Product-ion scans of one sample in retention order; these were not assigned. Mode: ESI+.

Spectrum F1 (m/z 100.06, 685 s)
100.112 5
100.076 100
100.051 13
100.040 3

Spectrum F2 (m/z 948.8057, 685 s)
769.672 69
601.485 66
577.359 8
493.265 11
449.292 8
435.278 12
339.093 11
325.076 18
299.081 8
297.100 12
283.085 14
281.105 20
274.989 9
270.994 8
268.978 13
267.089 15
256.978 9
254.999 17
254.962 22
247.012 25
240.983 15
232.996 15
230.980 6
229.001 100
214.986 30
213.006 29
198.991 6
197.011 17

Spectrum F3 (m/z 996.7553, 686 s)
601.485 84
577.357 12
493.265 17
433.298 55
423.186 11
409.170 38
379.253 19
341.110 12
339.092 29
325.076 59
299.079 14
297.100 19
293.141 40
283.085 20
281.106 31
268.978 17
267.090 27
256.978 13
254.999 19
254.961 24
247.011 18
240.983 17
229.001 100
214.986 22
213.007 22
209.048 38
197.012 14
147.120 40

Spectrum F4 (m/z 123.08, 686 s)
123.117 5
123.092 90
123.079 100
123.067 15

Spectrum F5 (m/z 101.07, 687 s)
101.108 23
101.079 18
101.071 100
101.035 69

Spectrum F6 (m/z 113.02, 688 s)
113.107 92
113.090 92
113.084 19
113.071 100
113.060 13

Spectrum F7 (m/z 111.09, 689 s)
111.092 100
102.957 1

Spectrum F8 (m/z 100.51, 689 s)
100.957 1
100.112 8
100.076 100
100.051 8
100.040 1

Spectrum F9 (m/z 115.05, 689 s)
115.123 9
115.095 100
115.087 15
115.050 20

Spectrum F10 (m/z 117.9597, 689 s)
117.959 13
101.060 50
100.112 100

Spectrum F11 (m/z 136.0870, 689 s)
136.087 100
121.089 2
119.060 7
109.076 30
109.011 1

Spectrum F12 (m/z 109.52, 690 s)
109.101 5
109.076 100

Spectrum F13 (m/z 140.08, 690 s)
140.082 33
123.092 4
122.071 18
116.972 100

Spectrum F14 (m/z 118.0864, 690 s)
118.086 100
101.060 11
100.112 87
100.076 5

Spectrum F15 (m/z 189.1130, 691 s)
189.113 100
172.087 4
148.087 59
121.973 2
107.061 40

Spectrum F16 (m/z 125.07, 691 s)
125.071 100
108.064 1
108.056 1
107.061 1

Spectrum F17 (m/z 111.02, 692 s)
106.015 100
102.957 62

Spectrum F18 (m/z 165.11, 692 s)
165.113 100
148.087 66
124.087 20
107.061 25

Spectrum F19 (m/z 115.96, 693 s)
113.964 16
111.969 12
110.959 100

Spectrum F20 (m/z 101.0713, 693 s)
101.071 100
100.957 12

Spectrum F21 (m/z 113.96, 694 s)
113.964 100
111.780 2
100.006 14

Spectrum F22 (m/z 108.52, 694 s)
101.927 100

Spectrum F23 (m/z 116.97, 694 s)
116.972 100
113.964 84
100.112 3

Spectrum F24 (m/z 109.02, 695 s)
103.949 100

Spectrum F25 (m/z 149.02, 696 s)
149.023 100
143.926 1
131.973 1
131.049 4
130.966 28
125.961 10
121.966 5
121.039 2
121.029 14
116.972 1
113.964 4
111.044 2
107.951 13
107.906 2
105.033 9
103.054 1

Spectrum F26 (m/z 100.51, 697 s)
100.957 5
100.113 2
100.076 100

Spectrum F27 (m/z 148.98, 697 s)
148.977 100
131.049 8
130.966 82
125.961 29
121.966 13
121.101 2
121.028 38
113.964 8
107.951 41
107.906 2
107.086 2
105.039 3
105.033 20

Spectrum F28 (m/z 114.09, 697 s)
114.092 100
113.964 85

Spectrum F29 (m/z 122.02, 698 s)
122.019 100
116.966 63
104.009 5
103.956 3

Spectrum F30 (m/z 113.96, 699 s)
113.964 100
109.313 2
107.109 2

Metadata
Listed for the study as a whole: Homo sapiens, Felis catus
Mass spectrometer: qExactive
Preparation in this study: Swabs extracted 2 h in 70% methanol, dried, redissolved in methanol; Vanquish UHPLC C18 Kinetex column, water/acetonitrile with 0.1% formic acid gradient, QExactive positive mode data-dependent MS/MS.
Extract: 70% methanol swab extract
Method: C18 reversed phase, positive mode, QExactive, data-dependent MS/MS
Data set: Fermentation Festival Samples GNPS
Keywords: Fermentation
